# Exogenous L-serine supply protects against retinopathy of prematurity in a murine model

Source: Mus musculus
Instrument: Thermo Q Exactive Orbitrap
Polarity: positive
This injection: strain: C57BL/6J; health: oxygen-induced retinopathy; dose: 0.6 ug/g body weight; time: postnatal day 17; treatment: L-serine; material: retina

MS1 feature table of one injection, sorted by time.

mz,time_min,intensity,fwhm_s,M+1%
238.0699,7.31,6.0e4,13,-
105.0700,7.31,4.4e4,15,-
174.1061,7.31,3.9e4,11,-
221.0912,7.31,3.8e4,15,-
169.0715,7.31,3.5e4,48,-
254.0898,7.31,3.4e4,11,-
142.0858,7.31,3.1e4,12,-
127.0978,7.31,2.7e4,12,-
188.0910,7.31,2.7e4,15,-
133.9987,7.31,2.5e4,10,-
124.0851,7.33,2.9e5,13,-
158.0894,7.33,8.8e4,13,-
190.0855,7.33,7.7e4,14,-
121.0778,7.33,7.3e4,15,-
114.0726,7.33,6.8e4,10,-
105.9539,7.33,5.7e4,9,-
761.5854,7.33,3.8e4,14,-
333.1468,7.33,2.7e4,12,-
806.5674,7.33,2.6e4,17,-
149.0593,7.35,2.8e5,15,10
131.0489,7.35,2.6e5,14,10
144.0804,7.35,1.6e5,14,-
102.0466,7.35,7.9e4,14,-
244.0626,7.35,7.9e4,18,-
140.0789,7.35,6.8e4,17,-
93.0702,7.35,6.1e4,13,-
98.0780,7.35,6.0e4,13,-
167.0829,7.35,5.8e4,17,-
123.0843,7.35,5.1e4,20,-
349.0731,7.35,3.7e4,18,-
121.0647,7.35,3.7e4,14,-
220.0765,7.35,3.7e4,14,-
324.8445,7.35,3.2e4,18,-
226.0231,7.35,2.7e4,18,-
155.0697,7.35,2.6e4,36,-
166.1238,7.37,2.0e5,10,-
206.1014,7.37,1.7e5,17,-
171.0757,7.37,1.3e5,5,-
158.0807,7.37,1.1e5,17,-
210.0493,7.37,9.6e4,16,-
